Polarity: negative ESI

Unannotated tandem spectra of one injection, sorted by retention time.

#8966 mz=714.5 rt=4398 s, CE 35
Peak m/z|rel_int [%]
255.2|30
256.3|4
279.2|100
280.3|20
452.2|17
453.2|3
459.2|14
460.1|6
461.3|3
697.4|2

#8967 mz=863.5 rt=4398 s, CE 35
Peak m/z|rel_int [%]
551.0|27
553.0|30
622.0|38
725.9|32
726.9|58
793.4|37
794.2|44
795.2|30
801.4|26
815.5|100
816.6|65
817.4|93
818.4|32
825.7|23

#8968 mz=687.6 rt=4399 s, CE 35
Peak m/z|rel_int [%]
641.5|100
642.5|3

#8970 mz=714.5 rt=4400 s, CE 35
Peak m/z|rel_int [%]
255.2|26
256.3|3
279.2|100
280.2|17
452.1|14
453.2|3
459.2|11
460.2|5
461.1|3
476.2|3
656.7|3
667.2|2
668.4|2
697.6|2

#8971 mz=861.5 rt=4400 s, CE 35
Peak m/z|rel_int [%]
552.2|31
706.5|22
724.2|23
764.4|21
775.5|30
792.3|49
793.5|38
800.5|39
801.6|38
813.5|100
814.4|80
815.4|80
817.5|25
843.3|30

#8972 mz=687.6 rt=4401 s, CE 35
Peak m/z|rel_int [%]
641.6|100
642.6|2

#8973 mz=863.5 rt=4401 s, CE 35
Peak m/z|rel_int [%]
553.3|38
607.0|26
641.9|26
725.4|20
726.5|34
793.4|52
794.5|85
795.4|54
815.4|68
816.3|100
817.4|46
818.5|36
843.4|23
845.2|27

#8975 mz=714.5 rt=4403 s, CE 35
Peak m/z|rel_int [%]
255.2|30
256.2|4
279.2|100
280.3|14
452.2|17
453.2|3
459.2|15
460.2|5
461.2|4
476.2|3

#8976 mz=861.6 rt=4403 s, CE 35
Peak m/z|rel_int [%]
552.3|28
725.7|30
769.8|30
776.1|25
791.6|36
792.4|32
793.4|28
800.4|88
810.4|24
813.2|80
814.2|100
815.5|68
816.5|31
844.3|37

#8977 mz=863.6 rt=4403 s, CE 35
Peak m/z|rel_int [%]
552.4|35
621.9|33
623.0|31
726.2|35
765.3|28
793.7|59
795.0|72
801.6|34
815.6|100
816.7|51
818.4|26
846.1|27
849.6|32
861.6|31

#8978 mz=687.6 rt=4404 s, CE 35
Peak m/z|rel_int [%]
641.5|100
642.5|3

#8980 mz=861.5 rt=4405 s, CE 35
Peak m/z|rel_int [%]
552.1|38
704.7|22
725.7|27
792.5|43
793.5|23
799.5|27
800.4|31
813.3|36
814.2|100
815.4|84
816.4|19
842.9|34
845.1|29
861.6|20

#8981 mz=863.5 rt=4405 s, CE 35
Peak m/z|rel_int [%]
553.2|30
607.6|30
725.9|32
793.1|57
793.8|34
794.7|100
795.6|61
801.8|30
804.5|52
815.3|72
816.1|63
817.2|97
843.3|38
845.1|34

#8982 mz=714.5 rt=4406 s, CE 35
Peak m/z|rel_int [%]
255.2|31
256.3|3
279.2|100
280.3|15
452.2|18
459.2|11
460.2|5
461.2|3
476.2|3

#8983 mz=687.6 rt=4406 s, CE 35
Peak m/z|rel_int [%]
641.5|100
642.5|3

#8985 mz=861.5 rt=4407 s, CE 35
Peak m/z|rel_int [%]
552.0|53
640.0|39
768.4|50
791.3|49
792.3|64
793.2|45
800.3|67
812.8|60
813.7|91
814.5|100
815.4|100
816.3|70
817.2|41
845.4|65

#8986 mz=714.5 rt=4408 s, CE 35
Peak m/z|rel_int [%]
255.2|25
256.2|4
279.2|100
280.2|14
452.2|13
453.3|5
458.2|2
459.2|14
460.2|5
461.2|3
699.6|3

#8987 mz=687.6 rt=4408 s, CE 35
Peak m/z|rel_int [%]
641.5|100
642.4|2

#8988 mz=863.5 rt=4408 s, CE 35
Peak m/z|rel_int [%]
607.1|30
725.1|42
725.9|28
726.7|19
727.6|19
793.0|26
793.6|18
794.2|31
795.4|20
815.9|100
816.8|54
817.5|33
818.3|27
843.6|22

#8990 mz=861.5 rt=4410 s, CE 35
Peak m/z|rel_int [%]
575.9|28
768.3|31
769.5|38
783.4|29
791.3|69
792.4|100
794.5|28
799.2|37
800.2|60
813.0|40
814.2|100
815.3|68
816.4|50
845.4|33

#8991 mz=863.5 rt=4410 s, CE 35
Peak m/z|rel_int [%]
379.8|33
591.1|42
642.3|38
726.6|37
769.7|34
794.3|80
802.4|42
815.8|100
816.9|83
817.7|87
823.9|29
845.4|52
847.3|29
861.7|53

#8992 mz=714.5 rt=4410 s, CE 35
Peak m/z|rel_int [%]
255.2|26
256.2|4
279.2|100
280.3|17
452.2|17
453.2|3
459.1|13
460.2|6
461.3|4
667.4|3
697.5|3

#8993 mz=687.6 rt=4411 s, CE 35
Peak m/z|rel_int [%]
641.5|100

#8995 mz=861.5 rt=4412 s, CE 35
Peak m/z|rel_int [%]
552.2|29
724.9|44
768.6|39
791.6|24
792.4|56
793.5|66
800.6|53
801.5|31
813.1|45
814.2|91
815.3|100
816.3|38
843.3|34
845.2|30

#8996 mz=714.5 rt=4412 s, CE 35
Peak m/z|rel_int [%]
255.2|31
256.3|6
279.2|100
280.4|15
452.2|17
453.3|3
458.1|3
459.2|14
460.1|6
461.1|2
476.2|2
668.4|3
697.4|3
699.5|4

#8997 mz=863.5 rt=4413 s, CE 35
Peak m/z|rel_int [%]
553.2|35
622.0|41
726.0|25
726.8|68
793.3|56
794.2|100
795.3|55
815.4|97
816.4|81
817.5|77
818.5|75
845.9|50
847.4|28
861.5|29

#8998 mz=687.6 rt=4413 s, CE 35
Peak m/z|rel_int [%]
641.5|100

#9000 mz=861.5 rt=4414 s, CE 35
Peak m/z|rel_int [%]
623.0|27
725.7|40
791.9|60
793.1|44
799.6|42
800.4|28
813.2|57
814.1|73
815.4|100
816.3|36
818.3|28
842.8|31
845.1|36
861.7|33

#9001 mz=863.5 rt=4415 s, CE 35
Peak m/z|rel_int [%]
535.6|17
553.9|18
623.1|18
642.3|17
727.3|17
793.2|16
794.2|100
801.5|21
814.9|32
815.8|46
816.9|46
818.0|19
831.1|18
846.7|29

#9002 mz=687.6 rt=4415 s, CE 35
Peak m/z|rel_int [%]
641.5|100
642.4|3

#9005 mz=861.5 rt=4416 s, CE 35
Peak m/z|rel_int [%]
725.6|39
731.4|42
769.4|52
791.9|94
792.6|60
793.5|44
800.2|60
812.7|33
813.7|95
814.6|95
815.7|100
816.7|47
824.4|52
841.9|78

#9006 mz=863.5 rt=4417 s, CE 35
Peak m/z|rel_int [%]
535.3|27
553.5|51
621.4|24
725.5|38
793.3|42
794.4|58
795.4|25
816.0|100
816.9|59
817.7|40
818.6|27
844.3|27
845.3|70
847.5|33

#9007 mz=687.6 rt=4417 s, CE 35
Peak m/z|rel_int [%]
641.5|100

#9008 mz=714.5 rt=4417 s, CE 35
Peak m/z|rel_int [%]
255.2|30
256.3|4
279.2|100
280.2|18
434.2|2
452.2|19
453.3|3
458.3|2
459.1|12
460.1|6
461.2|2
646.3|2
667.4|3
699.6|3

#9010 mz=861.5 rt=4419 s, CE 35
Peak m/z|rel_int [%]
724.5|24
768.2|27
791.5|20
792.5|71
793.5|52
799.4|33
800.4|62
801.2|33
813.4|52
814.3|68
815.4|100
817.4|31
841.3|18
845.4|21

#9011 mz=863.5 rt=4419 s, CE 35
Peak m/z|rel_int [%]
607.5|37
622.2|31
726.4|31
769.6|36
777.5|28
793.6|80
794.4|98
815.2|59
816.4|69
817.5|100
844.4|37
845.4|56
846.4|50
861.1|29

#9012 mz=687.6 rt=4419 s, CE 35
Peak m/z|rel_int [%]
641.5|100

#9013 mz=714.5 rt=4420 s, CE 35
Peak m/z|rel_int [%]
255.2|27
256.3|5
279.2|100
280.2|14
452.2|16
453.1|5
458.6|3
459.3|11
460.2|8
461.3|3
476.3|2
697.5|3

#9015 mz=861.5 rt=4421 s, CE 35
Peak m/z|rel_int [%]
724.4|34
725.4|44
769.5|34
791.7|49
792.5|85
799.7|42
800.7|69
801.5|42
812.9|54
814.3|86
815.4|100
816.4|34
825.4|37
841.0|44

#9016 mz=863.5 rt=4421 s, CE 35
Peak m/z|rel_int [%]
255.2|27
553.3|55
619.6|25
625.0|26
725.7|54
727.1|34
794.0|100
794.9|47
814.7|24
815.6|81
816.6|96
817.4|28
818.0|26
843.1|36

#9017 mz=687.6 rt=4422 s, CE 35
Peak m/z|rel_int [%]
641.5|100
642.5|3

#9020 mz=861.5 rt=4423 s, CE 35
Peak m/z|rel_int [%]
598.1|29
724.6|28
725.5|33
769.6|27
791.3|44
792.1|54
793.3|50
794.3|36
799.4|27
800.4|54
813.0|71
814.1|100
815.6|67
816.6|32

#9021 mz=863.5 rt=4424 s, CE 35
Peak m/z|rel_int [%]
553.2|55
593.3|40
621.9|41
725.8|41
793.3|84
794.3|81
795.2|66
802.2|45
815.5|100
816.8|40
817.7|69
825.0|39
844.4|52
845.4|66

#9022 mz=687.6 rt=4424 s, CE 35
Peak m/z|rel_int [%]
641.5|100
642.5|2

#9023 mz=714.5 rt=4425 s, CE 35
Peak m/z|rel_int [%]
255.3|29
256.3|4
279.2|100
280.3|13
452.2|19
453.4|2
459.1|13
460.1|6
461.2|3
476.2|2
697.4|2
698.6|2

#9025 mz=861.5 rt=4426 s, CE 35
Peak m/z|rel_int [%]
552.2|56
575.4|27
725.5|60
768.0|54
792.5|100
793.7|64
800.1|89
813.4|51
814.2|96
815.2|88
816.0|44
817.4|41
841.9|47
845.5|39

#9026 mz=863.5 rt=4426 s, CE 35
Peak m/z|rel_int [%]
553.3|30
725.3|53
726.8|27
785.2|23
793.3|76
794.2|100
815.3|92
816.3|33
818.4|26
843.6|28
845.4|34
846.5|37
861.7|26
863.2|24

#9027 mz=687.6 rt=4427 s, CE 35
Peak m/z|rel_int [%]
641.5|100

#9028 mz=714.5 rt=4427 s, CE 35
Peak m/z|rel_int [%]
255.2|28
256.2|3
279.2|100
280.2|18
452.2|17
453.1|3
458.4|2
459.2|13
460.3|4
461.3|2
699.5|2

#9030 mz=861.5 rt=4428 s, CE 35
Peak m/z|rel_int [%]
552.0|36
725.4|32
764.1|33
790.9|49
791.5|45
792.4|100
799.3|33
800.5|87
813.1|28
814.2|93
815.1|56
816.3|45
824.4|39
841.2|25

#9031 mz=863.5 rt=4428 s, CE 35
Peak m/z|rel_int [%]
594.0|28
725.6|53
726.4|45
727.3|49
792.8|45
793.8|100
794.4|60
815.7|81
816.7|100
817.9|56
818.7|35
844.2|34
845.3|48
861.5|41

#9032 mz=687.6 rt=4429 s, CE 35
Peak m/z|rel_int [%]
641.5|100
642.4|2

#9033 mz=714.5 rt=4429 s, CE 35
Peak m/z|rel_int [%]
255.2|26
256.2|3
279.2|100
280.2|14
452.2|19
453.3|2
459.4|14
460.3|7
461.2|2
699.5|3

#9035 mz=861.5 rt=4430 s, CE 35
Peak m/z|rel_int [%]
552.0|37
639.2|40
724.0|44
725.3|58
791.9|59
792.7|36
793.4|60
799.1|36
800.1|78
813.3|79
814.3|100
815.4|50
824.4|51
859.4|36

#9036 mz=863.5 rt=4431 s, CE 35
Peak m/z|rel_int [%]
553.2|27
607.2|32
625.3|19
719.5|21
725.8|42
726.7|22
766.4|23
777.3|20
793.4|25
794.4|100
801.5|26
815.9|79
817.6|27
844.2|26

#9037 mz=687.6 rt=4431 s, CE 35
Peak m/z|rel_int [%]
641.5|100

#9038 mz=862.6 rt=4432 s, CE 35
Peak m/z|rel_int [%]
593.1|21
724.1|30
725.3|44
770.6|29
792.3|68
793.4|54
794.2|40
800.4|33
814.4|37
815.5|100
816.5|33
827.4|22
845.4|25
860.3|32

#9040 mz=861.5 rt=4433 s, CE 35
Peak m/z|rel_int [%]
712.6|20
723.5|28
724.7|34
725.7|18
792.4|61
794.4|18
799.6|18
800.4|43
813.0|55
814.3|100
815.5|35
816.5|17
824.5|31
859.6|19

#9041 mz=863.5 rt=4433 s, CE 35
Peak m/z|rel_int [%]
553.5|45
725.1|34
726.1|33
747.0|33
770.3|27
793.9|100
794.7|34
801.7|35
815.1|41
815.8|69
816.4|55
817.0|87
818.5|30
847.7|29

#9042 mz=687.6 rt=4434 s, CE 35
Peak m/z|rel_int [%]
641.5|100
642.5|3

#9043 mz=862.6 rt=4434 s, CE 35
Peak m/z|rel_int [%]
552.0|29
725.5|49
791.9|49
792.8|66
793.8|65
794.5|41
800.2|74
807.7|35
815.6|100
816.6|35
817.7|31
818.5|47
824.6|33
841.8|27

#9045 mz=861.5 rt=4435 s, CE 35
Peak m/z|rel_int [%]
399.2|27
552.3|33
605.3|30
607.2|36
640.2|33
725.2|33
791.4|60
792.3|78
793.5|30
813.6|68
814.5|100
815.4|54
817.6|37
841.9|30

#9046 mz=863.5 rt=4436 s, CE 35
Peak m/z|rel_int [%]
532.0|20
607.4|23
622.1|23
725.6|45
726.8|21
793.5|58
794.4|100
795.4|32
815.6|54
816.6|68
817.5|25
844.2|41
845.9|36
846.9|62

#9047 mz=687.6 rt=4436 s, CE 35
Peak m/z|rel_int [%]
641.5|100

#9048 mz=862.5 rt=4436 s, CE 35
Peak m/z|rel_int [%]
640.4|31
724.6|43
725.3|60
726.5|58
792.2|94
793.1|60
794.2|85
794.9|41
795.6|32
814.7|55
815.5|100
816.3|41
842.8|65
845.4|94

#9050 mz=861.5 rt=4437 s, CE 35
Peak m/z|rel_int [%]
725.5|24
791.2|22
792.3|62
793.4|54
794.2|29
800.4|43
813.1|22
813.7|23
814.3|100
815.4|73
816.2|37
841.4|23
844.4|24
859.7|22

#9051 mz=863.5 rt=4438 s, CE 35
Peak m/z|rel_int [%]
460.8|33
552.0|27
621.8|39
726.2|42
727.1|28
793.7|82
794.5|38
795.6|23
811.4|52
815.3|61
816.3|100
817.3|86
845.4|45
846.4|32

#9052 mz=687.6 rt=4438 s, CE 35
Peak m/z|rel_int [%]
641.5|100

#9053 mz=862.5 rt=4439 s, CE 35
Peak m/z|rel_int [%]
724.6|25
725.7|28
768.3|39
778.6|23
792.3|73
793.5|46
794.4|100
800.4|43
810.3|25
813.8|53
814.6|26
815.6|72
816.3|30
860.4|28

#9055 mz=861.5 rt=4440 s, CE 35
Peak m/z|rel_int [%]
640.2|31
730.5|33
769.9|40
771.7|36
792.5|88
793.6|87
800.3|36
814.1|33
814.8|41
815.9|100
816.7|62
824.1|50
841.0|34
843.0|36

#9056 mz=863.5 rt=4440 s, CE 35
Peak m/z|rel_int [%]
552.8|35
583.2|31
635.2|29
725.7|47
726.5|33
793.6|43
794.4|58
795.7|31
815.5|100
816.7|78
844.4|40
845.4|36
847.8|34
861.2|30

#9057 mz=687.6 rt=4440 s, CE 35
Peak m/z|rel_int [%]
641.5|100
642.4|2

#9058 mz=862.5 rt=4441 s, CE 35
Peak m/z|rel_int [%]
552.8|38
725.7|44
726.5|43
761.5|49
792.3|56
793.5|100
794.4|49
800.4|61
801.4|41
814.3|71
815.7|68
816.7|95
818.4|40
845.2|47

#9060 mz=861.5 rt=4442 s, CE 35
Peak m/z|rel_int [%]
532.0|26
640.1|45
725.6|54
738.7|32
792.4|56
793.4|54
794.4|30
800.0|43
813.0|65
814.1|100
814.8|81
815.8|49
818.7|33
841.4|30

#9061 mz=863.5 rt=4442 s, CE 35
Peak m/z|rel_int [%]
445.1|27
624.5|32
724.8|30
725.6|32
726.4|41
792.8|31
793.8|69
794.8|88
814.8|27
815.8|100
817.3|59
818.4|46
845.5|38
861.7|35

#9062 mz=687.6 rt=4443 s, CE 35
Peak m/z|rel_int [%]
641.5|100

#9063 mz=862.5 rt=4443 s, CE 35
Peak m/z|rel_int [%]
553.3|23
607.3|36
724.6|26
725.6|52
792.2|100
793.6|52
800.2|25
810.1|30
814.1|51
814.8|21
815.6|72
816.4|21
843.3|28
846.4|25

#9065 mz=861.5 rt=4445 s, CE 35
Peak m/z|rel_int [%]
713.8|19
723.4|21
764.8|22
768.5|26
769.3|23
776.4|28
792.4|100
793.3|31
800.2|39
801.3|28
814.2|76
815.4|58
841.0|63
845.4|30

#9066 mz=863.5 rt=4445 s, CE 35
Peak m/z|rel_int [%]
622.0|48
725.5|75
726.5|57
792.9|34
793.7|41
794.5|81
795.1|39
815.4|73
816.4|100
817.3|44
818.5|37
819.4|35
825.4|30
845.6|75

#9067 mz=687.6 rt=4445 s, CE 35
Peak m/z|rel_int [%]
641.5|100

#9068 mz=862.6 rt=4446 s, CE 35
Peak m/z|rel_int [%]
725.5|42
726.5|36
768.4|33
792.2|100
793.0|90
794.2|79
800.4|54
814.2|68
815.1|58
815.9|85
816.8|55
824.2|54
825.4|34
860.6|35

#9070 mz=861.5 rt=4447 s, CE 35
Peak m/z|rel_int [%]
552.0|32
725.5|30
792.3|73
793.3|68
800.0|37
813.2|72
814.3|100
815.2|48
816.1|73
824.5|30
841.1|33
842.1|24
844.1|23
859.2|28

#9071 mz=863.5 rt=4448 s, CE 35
Peak m/z|rel_int [%]
607.4|46
621.9|32
725.4|63
726.6|63
727.3|35
793.5|91
794.4|50
802.2|29
812.6|30
815.0|37
815.7|100
816.4|74
817.3|34
825.3|29

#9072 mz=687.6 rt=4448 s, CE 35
Peak m/z|rel_int [%]
641.5|100

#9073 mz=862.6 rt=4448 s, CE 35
Peak m/z|rel_int [%]
552.1|34
708.7|45
724.6|35
725.7|50
726.8|33
775.3|36
792.4|100
793.6|88
794.3|32
814.2|54
815.5|89
816.6|53
824.5|40
860.3|36

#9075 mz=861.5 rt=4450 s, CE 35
Peak m/z|rel_int [%]
576.3|29
725.5|42
765.3|31
791.4|37
792.3|96
793.4|45
800.4|72
812.9|90
814.5|100
815.4|67
816.5|70
842.5|33
844.5|46
845.5|36

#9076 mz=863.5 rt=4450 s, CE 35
Peak m/z|rel_int [%]
552.9|60
621.7|53
725.6|65
726.6|41
793.2|37
794.5|84
801.6|51
815.7|100
816.9|72
817.8|38
818.5|65
825.5|38
844.6|47
845.3|53

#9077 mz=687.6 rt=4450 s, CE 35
Peak m/z|rel_int [%]
641.5|100

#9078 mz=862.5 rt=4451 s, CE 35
Peak m/z|rel_int [%]
552.4|72
553.2|45
709.7|34
725.4|53
726.4|43
768.5|36
792.5|52
793.6|91
794.4|50
814.1|97
814.9|45
815.8|100
816.9|66
843.0|39

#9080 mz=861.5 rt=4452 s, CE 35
Peak m/z|rel_int [%]
552.1|54
706.7|36
724.7|50
730.4|38
769.5|35
792.2|93
795.1|34
800.4|50
814.1|100
815.0|98
816.5|51
841.2|44
843.2|35
845.3|40

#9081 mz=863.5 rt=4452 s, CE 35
Peak m/z|rel_int [%]
553.0|55
607.5|46
621.6|40
725.3|41
726.4|48
793.5|68
794.6|62
815.1|61
816.0|100
816.8|49
817.5|35
843.1|42
845.3|39
850.4|34
